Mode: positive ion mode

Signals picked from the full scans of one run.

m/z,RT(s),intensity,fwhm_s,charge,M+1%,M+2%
422.370,977,8.3e1,21,-,-,-
714.599,977,6.8e1,5,-,-,-
643.216,977,6.6e1,4,-,-,-
555.567,977,6.4e1,8,-,-,-
412.379,977,5.1e1,10,-,-,-
742.643,977,5.1e1,4,-,-,-
610.174,977,4.2e1,5,-,-,-
186.985,977,4.2e1,8,-,-,-
556.580,977,3.8e1,6,-,-,-
622.626,978,1.0e2,3,-,-,-
609.569,978,9.9e1,4,-,-,-
463.400,978,9.4e1,10,-,-,-
650.630,978,8.9e1,5,-,-,-
539.535,978,7.5e1,3,-,-,-
703.551,978,7.5e1,11,-,-,-
569.574,978,4.8e1,8,-,-,-
357.264,978,1.2e2,12,-,-,-
584.494,978,1.1e2,11,-,-,-
533.471,978,1.0e2,5,-,-,-
553.551,978,8.5e1,4,-,-,-
415.304,978,7.1e1,7,-,-,-
394.346,978,7.0e1,25,-,-,-
676.658,978,6.7e1,10,-,-,-
369.313,978,3.4e1,5,-,-,-
335.274,979,1.1e2,6,-,-,-
515.420,979,1.0e2,13,-,-,-
439.391,979,8.1e1,14,-,-,-
433.343,979,6.4e1,4,-,-,-
597.496,979,6.2e1,4,-,-,-
397.337,979,5.7e1,3,-,-,-
730.563,979,4.8e1,3,-,-,-
243.884,979,3.6e1,7,-,-,-
690.589,979,3.2e1,6,-,-,-
423.352,979,1.2e2,12,-,-,-
496.473,979,1.1e2,5,-,-,-
452.408,979,9.8e1,7,-,-,-
367.305,979,6.6e1,9,-,-,-
446.339,979,6.2e1,4,-,-,-
291.253,979,5.5e1,5,-,-,-
790.602,979,5.2e1,7,-,-,-
683.557,979,4.7e1,5,-,-,-
704.706,979,3.8e1,4,-,-,-
1013.705,979,3.5e1,4,-,-,-
182.191,979,3.3e1,4,-,-,-
534.492,980,1.2e2,27,-,-,-
366.317,980,1.0e2,9,-,-,-
511.485,980,7.6e1,6,-,-,-
575.529,980,7.4e1,3,-,-,-
439.396,980,7.4e1,5,-,-,-
627.536,980,7.1e1,5,-,-,-
619.594,980,6.3e1,5,-,-,-
690.676,980,6.0e1,12,-,-,-
660.504,980,5.6e1,4,-,-,-
402.292,980,4.9e1,6,-,-,-
675.516,980,4.1e1,4,-,-,-
970.682,980,4.1e1,4,-,-,-
487.382,980,1.1e2,16,-,-,-
546.494,980,1.1e2,2,-,-,-
437.376,980,9.7e1,28,-,-,-
492.445,980,9.4e1,7,-,-,-
425.372,980,9.1e1,13,-,-,-
504.439,980,7.7e1,6,-,-,-
460.377,980,5.4e1,4,-,-,-
471.361,980,5.1e1,3,-,-,-
620.605,981,1.2e2,10,-,-,-
582.584,981,1.1e2,6,-,-,-
642.561,981,9.2e1,9,-,-,-
591.448,981,5.9e1,4,-,-,-
551.524,981,1.1e2,14,-,-,-
606.284,981,1.0e2,3,-,-,-
443.332,981,8.5e1,14,-,-,-
558.494,981,8.3e1,5,-,-,-
969.685,981,6.6e1,7,-,-,-
368.308,981,6.3e1,7,-,-,-
964.709,981,6.1e1,7,-,-,-
965.725,981,4.3e1,4,-,-,-
706.708,981,3.3e1,5,-,-,-
554.562,982,1.1e2,6,-,-,-
436.381,982,9.3e1,23,-,-,-
517.444,982,8.8e1,2,-,-,-
380.322,982,8.8e1,9,-,-,-
633.582,982,8.4e1,3,-,-,-
613.516,982,8.3e1,2,-,-,-
589.547,982,7.8e1,3,-,-,-
102.090,982,7.5e1,5,-,-,-
540.444,982,6.7e1,11,-,-,-
677.646,982,6.6e1,5,-,-,-
652.561,982,4.7e1,4,-,-,-
935.722,982,3.5e1,5,-,-,-
370.338,982,3.3e1,6,-,-,-
702.543,982,1.1e2,10,-,-,-
491.417,982,1.1e2,7,-,-,-
565.541,982,1.0e2,20,-,-,-
598.505,982,9.5e1,3,-,-,-
459.354,982,9.2e1,8,-,-,-
525.517,982,7.6e1,7,-,-,-
448.380,982,7.1e1,29,-,-,-
490.428,982,6.9e1,6,-,-,-
502.419,982,6.4e1,6,-,-,-
652.673,982,5.7e1,7,-,-,-
658.632,982,5.3e1,15,-,-,-
678.687,982,5.1e1,6,-,-,-
407.339,982,5.0e1,6,-,-,-
922.701,982,3.9e1,7,-,-,-
512.418,983,1.2e2,4,-,-,-
539.523,983,9.3e1,18,-,-,-
450.397,983,8.6e1,47,-,-,-
518.462,983,8.4e1,18,-,-,-
644.611,983,7.6e1,12,-,-,-
934.706,983,4.5e1,5,-,-,-
353.290,983,4.4e1,8,-,-,-
481.353,983,3.4e1,4,-,-,-
536.169,983,3.3e1,4,-,-,-
406.338,983,3.3e1,5,-,-,-
597.619,983,3.3e1,4,-,-,-
571.469,983,1.2e2,8,-,-,-
618.579,983,1.2e2,4,-,-,-
423.355,983,1.1e2,15,-,-,-
616.459,983,1.1e2,7,-,-,-
540.544,983,1.1e2,11,-,-,-
574.525,983,1.1e2,9,-,-,-
506.458,983,9.5e1,18,-,-,-
585.488,983,9.1e1,8,-,-,-
481.440,983,8.9e1,22,-,-,-
545.463,983,8.4e1,5,-,-,-
489.340,983,7.4e1,4,-,-,-
644.600,983,7.4e1,6,-,-,-
533.374,983,6.8e1,6,-,-,-
313.234,983,6.2e1,14,-,-,-
496.400,983,5.7e1,5,-,-,-
711.609,983,4.9e1,9,-,-,-
398.373,983,4.2e1,3,-,-,-
405.320,983,3.4e1,3,-,-,-
461.269,983,3.4e1,6,-,-,-
881.619,984,1.3e2,9,-,-,-
925.647,984,1.2e2,6,-,-,-
920.690,984,1.1e2,8,1,73,-
591.561,984,1.0e2,6,-,-,-
503.423,984,9.8e1,11,-,-,-
670.572,984,9.2e1,12,-,-,-
616.579,984,8.9e1,7,-,-,-
501.408,984,8.8e1,7,-,-,-
643.544,984,8.5e1,6,-,-,-
506.467,984,7.9e1,4,-,-,-
660.640,984,7.0e1,8,-,-,-
457.352,984,6.6e1,8,-,-,-
497.464,984,6.6e1,6,-,-,-
433.355,984,6.0e1,5,-,-,-
704.561,984,4.7e1,4,-,-,-
610.189,984,4.4e1,8,-,-,-
751.529,984,4.3e1,5,-,-,-
542.562,984,3.6e1,6,-,-,-
195.121,984,3.2e1,5,-,-,-
508.476,984,1.2e2,15,-,-,-
461.378,984,1.1e2,54,-,-,-
619.574,984,9.1e1,5,-,-,-
473.360,984,7.6e1,3,-,-,-
421.352,984,6.8e1,21,-,-,-
640.557,984,6.6e1,6,-,-,-
426.393,984,6.3e1,8,-,-,-
890.688,984,6.1e1,6,1,72,-
474.402,984,5.5e1,6,-,-,-
446.338,984,5.5e1,4,-,-,-
363.292,984,5.2e1,12,-,-,-
103.957,984,4.9e1,26,-,-,-
761.590,984,3.4e1,4,-,-,-
380.326,985,9.4e1,14,-,-,-
608.612,985,9.1e1,4,-,-,-
366.314,985,8.7e1,4,-,-,-
686.533,985,7.3e1,7,-,-,-
897.610,985,6.0e1,8,-,-,-
649.641,985,4.1e1,4,-,-,-
632.611,985,8.9e1,6,-,-,-
462.393,985,7.5e1,14,-,-,-
897.591,985,6.4e1,6,-,-,-
502.427,985,6.4e1,6,-,-,-
692.696,985,4.6e1,5,-,-,-
352.300,985,4.4e1,4,-,-,-
665.668,985,3.6e1,4,-,-,-
608.595,986,1.2e2,4,-,-,-
394.344,986,8.5e1,11,-,-,-
273.167,986,8.4e1,30,-,-,-
569.476,986,8.3e1,4,-,-,-
525.507,986,7.5e1,6,-,-,-
486.392,986,5.8e1,9,-,-,-
676.664,986,5.7e1,4,-,-,-
456.447,986,3.4e1,5,-,-,-
335.278,986,1.2e2,51,-,-,-
700.582,986,1.0e2,3,-,-,-
452.401,986,9.9e1,9,-,-,-
601.503,986,9.5e1,3,-,-,-
588.547,986,8.5e1,3,-,-,-
640.570,986,7.7e1,5,-,-,-
834.628,986,6.3e1,6,-,-,-
688.545,986,6.2e1,7,-,-,-
728.597,986,5.6e1,6,-,-,-
338.339,986,3.8e1,7,-,-,-
505.438,987,9.6e1,2,-,-,-
507.460,987,9.5e1,10,-,-,-
479.427,987,9.0e1,4,-,-,-
584.487,987,8.8e1,6,-,-,-
846.649,987,6.8e1,7,-,-,-
498.500,987,6.1e1,3,-,-,-
660.499,987,5.1e1,8,-,-,-
432.355,987,3.5e1,3,-,-,-
833.637,987,1.2e2,7,-,-,-
577.533,987,1.1e2,14,-,-,-
510.497,987,1.0e2,4,-,-,-
380.319,987,9.7e1,4,-,-,-
495.451,987,8.6e1,6,-,-,-
532.473,987,8.6e1,4,-,-,-
533.476,987,8.6e1,27,-,-,-
453.400,987,8.4e1,11,-,-,-
715.592,987,6.2e1,6,-,-,-
516.436,987,6.1e1,7,-,-,-
465.334,987,5.4e1,5,-,-,-
707.490,987,5.1e1,5,-,-,-
472.379,987,4.6e1,9,-,-,-
878.667,987,4.2e1,5,-,-,-
723.470,987,3.4e1,4,-,-,-
542.569,987,3.3e1,6,-,-,-
542.439,988,1.2e2,6,-,-,-
568.567,988,1.1e2,4,-,-,-
685.540,988,1.1e2,7,-,-,-
499.401,988,9.3e1,11,1,52,-
605.577,988,8.0e1,5,-,-,-
583.488,988,7.4e1,4,-,-,-
419.337,988,6.9e1,10,-,-,-
469.379,988,6.5e1,4,-,-,-
712.628,988,6.0e1,7,-,-,-
427.390,988,5.8e1,5,-,-,-
853.565,988,5.7e1,7,-,-,-
426.401,988,5.5e1,7,-,-,-
412.381,988,5.4e1,10,-,-,-
357.259,988,1.1e2,5,-,-,-
443.337,988,8.2e1,8,-,-,-
541.444,988,7.9e1,10,-,-,-
730.471,988,7.6e1,3,-,-,-
377.301,988,7.3e1,13,-,-,-
471.366,988,6.0e1,5,-,-,-
583.595,988,5.0e1,4,-,-,-
195.123,988,4.3e1,12,-,-,-
847.656,988,4.1e1,8,-,-,-
466.415,989,1.1e2,11,-,-,-
632.602,989,9.3e1,4,-,-,-
509.463,989,8.4e1,7,-,-,-
435.367,989,8.3e1,5,-,-,-
802.625,989,7.7e1,9,1,58,-
581.576,989,6.8e1,6,-,-,-
217.106,989,6.0e1,6,-,-,-
476.416,989,6.0e1,7,-,-,-
809.544,989,5.0e1,7,-,-,-
336.302,989,5.0e1,3,-,-,-
389.289,989,4.7e1,8,-,-,-
402.295,989,4.3e1,3,-,-,-
513.419,989,1.0e2,26,-,-,-
480.439,989,9.3e1,7,-,-,-
475.397,989,9.3e1,19,-,-,-
660.640,989,8.2e1,3,-,-,-
429.317,989,7.7e1,9,-,-,-
476.406,989,7.7e1,13,-,-,-
367.311,989,6.6e1,14,-,-,-
663.625,989,5.1e1,4,-,-,-
102.092,989,5.1e1,3,-,-,-
485.390,990,1.2e2,7,-,-,-
605.550,990,1.2e2,4,-,-,-
494.459,990,9.5e1,5,-,-,-
557.451,990,9.2e1,4,-,-,-
588.538,990,9.0e1,4,-,-,-
644.499,990,7.6e1,9,-,-,-
488.400,990,6.9e1,13,-,-,-
623.501,990,6.6e1,5,-,-,-
568.473,990,6.0e1,2,-,-,-
434.370,990,5.7e1,15,-,-,-
353.295,990,4.1e1,4,-,-,-
379.304,990,1.3e2,111,-,-,-
366.320,990,1.1e2,10,-,-,-
582.590,990,1.0e2,13,-,-,-
597.505,990,7.9e1,7,-,-,-
627.533,990,7.6e1,5,-,-,-
354.289,990,6.6e1,8,-,-,-
368.312,990,6.4e1,3,-,-,-
596.504,990,5.5e1,4,-,-,-
568.578,991,1.1e2,8,-,-,-
634.614,991,1.1e2,12,-,-,-
636.632,991,1.0e2,9,-,-,-
491.412,991,9.7e1,3,-,-,-
478.423,991,9.7e1,19,-,-,-
765.524,991,6.8e1,9,-,-,-
711.590,991,5.8e1,9,-,-,-
513.511,991,3.9e1,6,-,-,-
603.531,991,1.2e2,10,-,-,-
523.477,991,1.1e2,8,-,-,-
577.539,991,9.5e1,16,-,-,-
493.439,991,9.5e1,14,-,-,-
758.602,991,9.4e1,8,1,63,-
449.380,991,9.4e1,28,-,-,-
575.519,991,8.7e1,13,-,-,-
411.362,991,8.4e1,11,-,-,-
515.417,991,8.2e1,4,-,-,-
514.433,991,5.7e1,6,-,-,-
365.285,991,4.3e1,7,-,-,-
432.347,991,3.2e1,3,-,-,-
714.580,992,1.2e2,5,1,52,-
535.491,992,1.1e2,13,-,-,-
520.477,992,9.9e1,15,-,-,-
519.454,992,9.3e1,22,-,-,-
394.337,992,7.7e1,11,-,-,-
596.605,992,7.4e1,4,1,54,-
530.442,992,6.7e1,6,-,-,-
837.604,992,5.3e1,5,-,-,-
407.342,992,4.6e1,5,-,-,-
458.363,992,4.1e1,7,-,-,-
722.490,992,3.7e1,5,-,-,-
535.481,992,1.1e2,6,-,-,-
448.314,992,9.5e1,3,-,-,-
577.552,992,8.4e1,4,-,-,-
515.426,992,7.8e1,11,-,-,-
686.552,992,7.3e1,4,-,-,-
733.552,992,3.5e1,5,-,-,-
395.345,992,3.4e1,8,-,-,-
512.416,993,1.3e2,7,-,-,-
491.423,993,1.1e2,3,-,-,-
746.578,993,9.9e1,19,-,-,-
703.552,993,8.9e1,12,-,-,-
490.424,993,7.8e1,14,-,-,-
504.438,993,7.3e1,6,-,-,-
393.321,993,6.3e1,8,-,-,-
498.496,993,5.7e1,10,-,-,-
412.387,993,5.4e1,8,-,-,-
569.584,993,4.8e1,5,-,-,-
431.324,993,3.8e1,5,-,-,-
215.125,993,3.3e1,4,-,-,-
688.526,993,7.2e1,5,-,-,-
664.666,993,6.9e1,3,-,-,-
540.440,993,6.8e1,5,-,-,-
353.286,993,3.9e1,4,-,-,-
677.671,993,3.6e1,3,-,-,-
732.713,993,3.4e1,4,-,-,-
593.570,994,1.0e2,7,-,-,-
629.535,994,8.6e1,4,-,-,-
662.651,994,7.2e1,9,-,-,-
541.437,994,6.8e1,4,-,-,-
675.584,994,5.6e1,5,-,-,-
427.385,994,5.2e1,4,-,-,-
336.296,994,5.1e1,8,-,-,-
751.524,994,5.0e1,4,-,-,-
546.483,994,9.6e1,9,-,-,-
523.489,994,9.2e1,7,-,-,-
505.434,994,8.9e1,6,-,-,-
439.389,994,8.0e1,10,-,-,-
715.588,994,7.4e1,3,-,-,-
540.449,994,7.3e1,5,-,-,-
460.370,994,5.8e1,9,-,-,-
663.644,994,5.4e1,5,-,-,-
322.295,994,4.5e1,15,-,-,-
735.459,995,1.1e2,5,-,-,-
473.368,995,8.5e1,5,-,-,-
575.439,995,8.5e1,4,-,-,-
558.489,995,8.3e1,8,-,-,-
367.306,995,8.2e1,3,-,-,-
598.518,995,8.1e1,7,-,-,-
736.475,995,5.3e1,4,-,-,-
369.322,995,4.9e1,5,-,-,-
384.350,995,4.6e1,5,-,-,-
382.330,995,4.2e1,5,-,-,-
349.288,995,4.2e1,14,-,-,-
620.605,995,1.2e2,11,-,-,-
391.291,995,1.2e2,16,-,-,-
579.560,995,8.1e1,5,-,-,-
450.395,995,7.7e1,4,-,-,-
567.562,995,7.6e1,12,-,-,-
368.306,995,6.7e1,17,-,-,-
471.363,995,5.4e1,7,-,-,-
403.300,995,4.5e1,6,-,-,-
679.450,995,4.0e1,6,-,-,-
622.618,996,1.1e2,22,-,-,-
559.470,996,1.0e2,6,-,-,-
621.572,996,9.9e1,6,-,-,-
547.488,996,8.9e1,3,-,-,-
699.589,996,7.6e1,13,-,-,-
393.316,996,7.2e1,24,-,-,-
429.317,996,6.0e1,5,-,-,-
677.466,996,5.9e1,4,-,-,-
405.317,996,4.2e1,6,-,-,-
678.480,996,4.0e1,4,-,-,-
506.457,996,1.0e2,18,-,-,-
527.431,996,9.8e1,11,-,-,-
492.436,996,9.6e1,6,-,-,-
451.385,996,8.7e1,4,-,-,-
540.541,996,7.9e1,4,-,-,-
399.306,996,6.2e1,3,-,-,-
739.625,996,4.8e1,5,-,-,-
740.641,996,4.5e1,5,-,-,-
352.304,996,3.8e1,3,-,-,-
626.537,997,1.3e2,13,-,-,-
549.508,997,1.1e2,5,-,-,-
517.433,997,1.0e2,8,-,-,-
627.535,997,8.4e1,9,-,-,-
610.615,997,7.3e1,4,-,-,-
